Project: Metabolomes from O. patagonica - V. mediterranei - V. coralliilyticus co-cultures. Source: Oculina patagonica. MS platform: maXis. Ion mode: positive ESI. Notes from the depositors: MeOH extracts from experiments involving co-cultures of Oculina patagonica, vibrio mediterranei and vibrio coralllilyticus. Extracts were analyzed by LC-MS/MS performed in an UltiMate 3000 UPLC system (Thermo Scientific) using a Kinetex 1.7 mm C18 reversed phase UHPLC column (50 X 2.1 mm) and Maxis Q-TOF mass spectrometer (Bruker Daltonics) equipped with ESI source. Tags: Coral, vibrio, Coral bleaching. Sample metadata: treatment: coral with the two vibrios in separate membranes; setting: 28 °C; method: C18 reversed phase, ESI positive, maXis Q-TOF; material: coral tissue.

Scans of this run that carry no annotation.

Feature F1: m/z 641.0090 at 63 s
382.045: 44
415.980: 17
438.838: 36
446.805: 21
504.882: 34
508.877: 24
525.947: 22
561.983: 20
565.074: 24
567.244: 42
601.782: 38
602.022: 100
639.370: 23

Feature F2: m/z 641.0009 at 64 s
213.123: 15
228.105: 20
259.114: 17
288.864: 9
332.167: 9
415.965: 11
457.975: 17
510.229: 14
525.552: 21
540.956: 12
544.248: 16
582.001: 16
602.027: 100

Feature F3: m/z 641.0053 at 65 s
162.880: 14
308.018: 46
331.950: 48
398.812: 26
428.952: 44
461.950: 21
499.307: 30
503.946: 35
582.029: 56
601.976: 23
602.031: 100

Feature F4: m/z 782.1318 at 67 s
144.054: 7
144.080: 100
161.108: 20
163.084: 9
164.991: 7
396.386: 15
415.950: 9
454.109: 7
467.181: 14
568.714: 5
602.026: 12
606.944: 8
609.210: 6
622.036: 31
623.071: 5
624.053: 11
644.006: 8
644.993: 7
650.600: 13
705.985: 4
717.955: 7
722.999: 7
735.958: 5
749.032: 8
780.036: 9

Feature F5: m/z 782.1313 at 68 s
144.081: 100
145.084: 28
149.035: 9
158.083: 4
161.102: 12
312.995: 9
317.075: 10
350.970: 11
354.148: 9
364.823: 9
391.179: 7
459.977: 5
471.026: 11
488.692: 10
505.897: 8
527.778: 4
528.836: 10
543.176: 8
580.783: 10
583.966: 11
585.986: 8
594.967: 9
601.670: 8
622.031: 50
644.004: 6
680.659: 14
705.965: 10
740.958: 7
762.763: 12
762.962: 8

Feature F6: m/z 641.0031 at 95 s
135.005: 13
204.960: 29
272.927: 24
280.925: 13
412.191: 16
463.925: 24
477.997: 15
497.789: 12
503.990: 12
518.019: 21
519.111: 7
544.002: 10
581.990: 9
597.227: 13
598.107: 12
601.518: 8
602.040: 100
603.020: 31
603.412: 8
608.847: 7
637.999: 16

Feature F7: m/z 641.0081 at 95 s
211.148: 15
337.862: 19
396.913: 13
410.753: 8
459.982: 9
482.039: 15
534.933: 11
601.872: 20
602.023: 100
622.037: 10

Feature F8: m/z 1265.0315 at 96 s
548.883: 12
564.803: 20
568.972: 9
592.456: 23
604.913: 10
642.761: 6
644.010: 100
644.754: 14
658.750: 10
1053.603: 8
1106.464: 8

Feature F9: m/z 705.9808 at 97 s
232.128: 10
283.945: 17
340.123: 7
392.112: 6
414.822: 14
451.945: 4
482.958: 9
497.986: 8
498.029: 15
518.264: 10
536.141: 9
553.962: 9
558.767: 12
582.016: 11
593.057: 12
597.933: 13
602.019: 12
602.076: 11
603.039: 13
619.984: 8
622.020: 15
639.969: 7
640.990: 12
644.013: 100
645.017: 7
657.681: 4
677.984: 9
685.971: 6
705.988: 53

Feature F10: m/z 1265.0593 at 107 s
282.057: 12
420.994: 7
552.724: 4
590.983: 8
623.883: 5
643.817: 8
644.011: 100
645.018: 12
651.016: 7
663.017: 9
758.245: 12
761.786: 8
782.274: 8
895.194: 9
901.948: 8
937.776: 11
940.598: 8

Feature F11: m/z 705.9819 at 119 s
129.019: 12
262.991: 14
315.132: 10
325.031: 12
403.908: 10
410.832: 8
410.904: 13
412.870: 9
416.397: 7
431.200: 17
446.961: 17
453.050: 11
500.037: 5
500.153: 19
528.133: 12
558.002: 10
562.011: 6
578.960: 10
582.627: 11
602.016: 29
603.035: 17
607.621: 5
617.935: 11
622.038: 8
644.013: 100
645.040: 21
646.027: 9
654.260: 13
690.109: 6
705.981: 84

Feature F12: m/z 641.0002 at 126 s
342.868: 19
383.956: 21
384.114: 18
402.203: 21
413.086: 9
414.323: 9
478.000: 24
486.878: 16
522.017: 16
537.996: 17
543.942: 15
562.000: 40
591.944: 29
593.282: 17
602.017: 100
602.065: 35
603.018: 41
604.083: 31
622.017: 20
635.794: 10
640.997: 73

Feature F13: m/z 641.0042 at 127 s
320.036: 19
326.930: 17
353.950: 19
378.959: 27
406.038: 29
428.966: 13
434.909: 22
477.012: 13
479.912: 34
508.888: 20
510.268: 18
533.775: 17
540.011: 46
559.257: 22
565.112: 16
601.735: 18
601.859: 12
602.031: 100
603.013: 35
610.032: 16
641.010: 22

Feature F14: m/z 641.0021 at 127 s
140.076: 23
291.197: 22
331.221: 60
381.101: 57
398.204: 33
426.839: 48
440.242: 27
451.103: 70
462.761: 31
464.986: 23
502.082: 39
507.948: 77
508.081: 44
519.906: 30
532.842: 34
535.135: 36
540.002: 20
562.013: 42
564.451: 58
575.328: 33
580.850: 31
584.242: 21
601.968: 31
602.023: 100
620.968: 36
622.034: 41
626.877: 31

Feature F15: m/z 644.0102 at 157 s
132.098: 15
202.081: 15
226.107: 18
228.133: 12
254.921: 20
267.732: 10
277.933: 12
278.119: 8
292.913: 13
299.184: 8
329.965: 22
342.185: 14
344.149: 10
354.825: 11
373.950: 8
388.915: 11
409.219: 16
412.247: 16
441.125: 13
456.005: 12
473.919: 10
474.021: 19
482.200: 10
521.244: 12
525.272: 14
537.549: 13
565.308: 12
602.043: 48
603.298: 8
607.242: 18
607.281: 18
619.953: 13
621.979: 10
622.017: 19
635.997: 9
644.004: 100

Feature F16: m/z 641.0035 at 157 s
185.089: 26
200.137: 15
216.108: 27
218.071: 20
231.079: 17
278.098: 20
278.125: 13
346.040: 22
347.125: 27
360.099: 12
373.004: 20
373.081: 14
379.009: 13
392.056: 24
429.160: 21
450.100: 14
451.247: 21
457.989: 13
461.974: 19
471.671: 22
509.938: 13
522.580: 22
537.015: 22
538.008: 20
540.023: 16
584.956: 22
602.020: 100
602.184: 18
605.250: 16
616.300: 12
619.233: 30
622.022: 20
637.968: 18
639.282: 14
640.996: 24

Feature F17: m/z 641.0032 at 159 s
110.067: 13
119.080: 16
171.147: 12
217.086: 13
244.131: 21
246.116: 20
248.979: 14
260.106: 19
316.157: 20
318.133: 14
328.111: 18
337.116: 24
358.097: 15
359.060: 15
409.025: 10
418.168: 18
454.170: 18
476.890: 11
488.792: 23
506.234: 15
508.277: 14
513.149: 10
518.005: 10
525.222: 16
527.299: 11
542.065: 16
562.016: 17
569.173: 12
575.188: 20
580.222: 13
582.035: 21
597.287: 16
602.011: 100
603.040: 15
621.293: 10
640.999: 15

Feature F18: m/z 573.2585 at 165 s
136.100: 54
174.952: 61
181.092: 50
183.073: 65
191.098: 68
199.137: 81
201.115: 91
203.102: 83
221.047: 61
244.136: 51
245.127: 60
255.014: 65
257.127: 53
268.096: 50
270.178: 73
284.131: 69
286.136: 42
287.113: 79
298.137: 51
311.085: 100
327.992: 55
329.212: 68
340.068: 59
343.966: 60
345.025: 56
345.655: 76
347.146: 62
374.213: 81
426.276: 61
451.225: 77
456.253: 49
461.259: 79
534.711: 66
554.327: 71
569.806: 66
570.097: 67

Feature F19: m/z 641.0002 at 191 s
116.069: 16
183.146: 17
185.032: 13
198.126: 17
221.102: 13
231.051: 11
243.137: 15
245.064: 17
267.250: 19
278.988: 13
279.039: 17
279.135: 16
299.140: 15
309.181: 17
334.951: 11
356.197: 21
360.203: 17
367.117: 13
374.943: 12
381.681: 17
401.262: 11
423.328: 11
431.138: 12
456.009: 12
462.720: 11
465.128: 13
471.040: 11
483.219: 12
499.745: 14
519.000: 13
525.277: 15
525.748: 13
553.243: 16
575.146: 15
602.021: 100
637.411: 20

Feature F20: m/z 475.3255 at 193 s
129.102: 8
147.107: 9
163.119: 7
173.127: 7
176.070: 9
182.082: 9
185.112: 10
189.051: 6
197.108: 9
201.108: 13
213.130: 7
213.158: 9
215.140: 7
223.106: 10
226.076: 10
228.945: 5
236.104: 10
246.106: 7
262.932: 9
294.176: 10
295.196: 8
300.191: 9
307.026: 10
354.231: 13
367.219: 7
368.219: 11
379.060: 7
381.250: 10
415.193: 7
417.242: 4
453.329: 9
453.775: 10
457.728: 6
473.151: 10
475.323: 100

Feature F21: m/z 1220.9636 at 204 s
109.024: 6
112.050: 7
127.038: 6
141.051: 5
159.065: 26
160.068: 14
178.078: 4
187.051: 5
195.064: 5
219.086: 100
220.090: 10
221.086: 5
253.072: 9
303.108: 8
327.102: 10
345.126: 18
355.123: 6
387.126: 20
395.154: 12
405.131: 13
407.180: 4
419.148: 8
437.164: 10
438.163: 9
447.191: 6
451.166: 6
602.812: 8
605.207: 4
753.293: 5
843.150: 6
896.369: 5
922.151: 5
988.041: 4
996.321: 5
1042.944: 5
1212.065: 4

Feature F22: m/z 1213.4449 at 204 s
109.030: 12
159.066: 15
177.081: 15
187.064: 12
193.058: 9
204.080: 9
219.083: 100
261.098: 14
295.078: 12
303.103: 10
321.126: 8
327.112: 19
337.157: 9
381.144: 9
387.134: 17
395.158: 13
405.156: 15
419.163: 12
430.250: 11
437.164: 67
438.187: 9
470.177: 12
471.152: 10
563.193: 9
613.234: 13
683.122: 9
695.323: 9
808.940: 9
843.145: 10
975.455: 11
1025.431: 12
1040.124: 10
1076.324: 11
1085.206: 9
1088.313: 9
1105.714: 13

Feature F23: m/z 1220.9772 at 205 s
103.039: 12
109.058: 16
113.063: 11
159.065: 12
169.040: 10
177.074: 9
187.054: 13
195.101: 9
201.077: 15
219.085: 100
220.097: 15
221.089: 8
281.154: 8
303.113: 12
304.105: 10
323.124: 10
327.094: 18
345.122: 12
377.145: 9
387.141: 18
388.136: 8
394.961: 8
395.145: 12
421.159: 19
437.164: 38
438.182: 8
439.177: 8
473.162: 10
548.049: 14
622.029: 10
623.224: 8
712.301: 8
949.745: 8
1072.476: 8
1085.129: 11
1155.188: 9

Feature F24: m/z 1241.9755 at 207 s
97.027: 7
109.027: 14
113.059: 6
123.044: 6
151.036: 10
159.064: 17
169.046: 16
187.058: 16
193.050: 12
202.079: 4
205.047: 5
219.083: 100
220.090: 7
225.080: 5
226.084: 4
254.074: 6
261.096: 6
267.109: 4
271.082: 10
295.074: 5
297.072: 4
303.101: 20
327.106: 16
369.114: 5
387.124: 23
388.132: 4
395.146: 11
405.134: 6
419.144: 8
420.154: 7
437.159: 33
471.204: 4
545.201: 4
918.043: 4
1032.267: 5
1146.638: 5

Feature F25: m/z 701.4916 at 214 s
99.089: 11
130.079: 8
230.066: 6
249.081: 9
251.158: 5
253.042: 6
274.138: 6
277.038: 5
328.007: 5
328.198: 5
329.003: 5
353.080: 6
358.959: 5
388.122: 6
399.175: 5
402.098: 6
402.276: 5
412.944: 7
425.270: 6
444.211: 5
448.015: 6
466.041: 8
468.236: 6
485.092: 8
503.507: 7
518.887: 5
557.241: 5
581.942: 5
600.010: 5
601.106: 8
605.739: 8
622.050: 7
644.019: 16
645.026: 7
648.845: 5
701.492: 100

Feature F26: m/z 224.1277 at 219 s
97.065: 17
107.100: 16
113.961: 17
120.039: 21
121.100: 15
123.087: 12
134.099: 16
138.025: 18
139.012: 17
141.020: 11
150.088: 36
150.145: 18
162.029: 24
165.090: 12
170.905: 8
176.973: 18
178.034: 25
178.066: 22
182.110: 12
192.984: 14
194.075: 15
195.091: 31
196.107: 15
206.110: 8
209.006: 14
209.108: 18
210.045: 16
224.126: 100

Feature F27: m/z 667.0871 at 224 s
393.968: 5
540.007: 13
622.027: 100
623.031: 14

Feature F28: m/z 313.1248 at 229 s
97.068: 7
123.041: 5
127.043: 6
133.065: 8
139.117: 12
141.071: 6
155.085: 3
158.075: 7
169.104: 7
173.065: 4
173.090: 3
176.076: 7
177.048: 3
185.011: 4
191.034: 6
191.067: 6
195.068: 8
195.126: 10
209.075: 61
210.082: 5
211.081: 8
213.071: 62
214.080: 8
215.948: 3
231.050: 5
243.049: 6
249.151: 7
267.109: 6
292.949: 3
313.124: 100

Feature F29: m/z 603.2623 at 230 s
115.089: 7
127.033: 4
201.993: 5
209.075: 21
213.073: 6
223.055: 5
223.068: 4
242.036: 4
269.169: 4
313.123: 100
314.130: 25
315.130: 12
369.064: 4
396.194: 6
396.869: 4
409.978: 5
411.969: 7

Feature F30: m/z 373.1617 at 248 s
96.061: 11
107.085: 13
118.980: 10
125.060: 42
131.086: 14
137.055: 10
150.101: 9
155.106: 13
156.090: 18
160.012: 14
163.110: 100
164.113: 33
172.081: 18
181.093: 11
181.116: 24
182.126: 19
182.966: 9
183.063: 11
183.121: 13
194.908: 13
222.081: 13
228.928: 12
228.966: 18
266.131: 12
273.140: 12
280.980: 18
283.130: 10
292.877: 10
312.007: 14
313.957: 11
317.966: 9
331.176: 10
331.206: 10
345.235: 16
348.169: 16
373.159: 87

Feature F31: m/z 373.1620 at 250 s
97.065: 8
125.060: 32
126.063: 16
129.095: 9
133.058: 5
133.101: 6
143.087: 10
152.139: 8
157.109: 8
161.060: 6
163.111: 57
177.094: 6
181.122: 70
182.127: 12
183.977: 6
191.037: 6
202.039: 7
204.975: 5
212.125: 6
220.082: 5
223.100: 6
225.129: 10
247.104: 10
247.930: 7
274.930: 8
291.105: 5
296.142: 7
329.966: 12
330.091: 7
334.943: 7
373.158: 100

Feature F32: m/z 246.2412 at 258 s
102.087: 12
109.108: 18
119.089: 11
124.092: 17
125.054: 13
135.121: 16
137.058: 24
141.068: 11
156.998: 16
203.220: 15
214.917: 14
228.233: 12
229.230: 19
246.240: 100

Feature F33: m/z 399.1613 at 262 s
98.014: 11
121.099: 11
121.970: 10
123.077: 11
151.077: 10
153.087: 13
159.117: 11
175.111: 10
181.000: 8
193.005: 14
195.066: 46
196.906: 10
204.889: 9
209.050: 9
209.079: 87
209.154: 15
210.076: 15
213.072: 21
216.982: 9
217.040: 9
220.061: 14
222.986: 15
229.178: 15
233.095: 11
237.027: 10
247.997: 11
266.138: 12
271.929: 9
280.002: 9
285.871: 17
295.112: 66
298.900: 10
299.119: 13
300.115: 9
338.212: 8
399.162: 100

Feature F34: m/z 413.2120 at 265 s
97.039: 19
97.101: 12
109.074: 12
123.028: 13
123.076: 11
129.064: 15
133.101: 15
137.097: 11
139.040: 9
141.055: 16
143.080: 9
147.116: 8
159.076: 16
169.130: 10
181.047: 14
184.070: 40
184.139: 9
187.075: 9
190.038: 11
192.133: 12
193.079: 9
209.079: 15
210.046: 11
241.119: 13
247.083: 10
249.108: 21
271.086: 14
282.111: 9
287.168: 7
301.142: 9
313.056: 12
321.147: 10
351.180: 16
375.231: 8
379.177: 9
413.207: 100

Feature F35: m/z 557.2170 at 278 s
112.988: 10
133.065: 10
168.092: 10
189.061: 12
195.063: 23
198.054: 14
198.223: 11
207.117: 11
213.072: 11
220.094: 17
247.109: 17
249.068: 11
277.101: 16
281.096: 83
282.065: 12
282.110: 12
292.998: 12
299.010: 15
299.104: 18
335.991: 10
342.097: 12
350.933: 20
358.191: 11
367.138: 68
385.216: 11
386.149: 19
428.972: 11
453.169: 15
454.179: 20
461.125: 12
471.183: 29
473.197: 11
474.802: 17
509.233: 13
555.248: 13
557.221: 100

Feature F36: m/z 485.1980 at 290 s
97.015: 10
133.096: 10
146.102: 8
151.007: 9
153.088: 10
157.004: 11
161.060: 8
164.110: 9
195.061: 39
196.057: 8
207.169: 8
208.094: 8
209.076: 33
213.070: 49
214.070: 8
279.138: 9
281.101: 29
287.018: 8
288.170: 10
295.111: 99
296.122: 16
299.109: 57
300.967: 8
301.107: 9
308.258: 14
310.168: 9
317.192: 8
319.163: 11
342.130: 8
365.185: 8
373.129: 9
381.147: 45
382.145: 10
385.141: 30
389.228: 11
485.197: 100

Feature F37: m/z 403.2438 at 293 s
115.960: 21
119.085: 13
134.110: 15
135.044: 16
141.053: 15
145.114: 13
147.116: 17
149.096: 19
151.065: 20
159.113: 21
161.154: 18
183.065: 17
187.076: 14
193.091: 15
199.144: 14
201.081: 15
201.245: 23
204.073: 19
206.121: 13
211.139: 20
213.075: 13
214.161: 15
215.120: 15
234.162: 18
254.093: 16
284.718: 15
325.124: 14
327.136: 16
328.244: 17
344.184: 15
345.260: 14
346.272: 44
357.058: 15
401.187: 15
401.232: 29
403.240: 100

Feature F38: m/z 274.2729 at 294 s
102.091: 2
103.100: 2
106.085: 3
107.083: 1
133.068: 1
134.114: 1
137.059: 8
137.080: 4
141.073: 1
142.077: 2
147.111: 1
149.099: 2
162.090: 1
187.096: 1
191.074: 1
212.231: 3
230.245: 5
231.243: 2
256.171: 1
256.260: 18
257.262: 4
274.271: 100

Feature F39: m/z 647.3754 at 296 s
214.072: 4
335.180: 100
336.181: 22
337.191: 4
368.153: 6
385.146: 4
445.162: 4
540.205: 4
644.279: 5
645.267: 10

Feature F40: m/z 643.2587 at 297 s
129.068: 5
166.130: 4
181.124: 5
195.063: 7
202.112: 4
209.780: 5
213.063: 9
249.021: 4
281.098: 21
282.105: 5
287.098: 7
295.187: 4
299.101: 7
314.053: 5
329.165: 6
330.150: 4
335.182: 13
347.162: 4
367.133: 23
385.143: 19
386.153: 7
401.192: 8
404.206: 4
407.754: 5
415.135: 4
419.224: 5
453.176: 22
454.170: 5
471.178: 15
472.181: 11
539.212: 7
557.212: 8
558.216: 5
582.007: 4
602.037: 6
643.253: 100
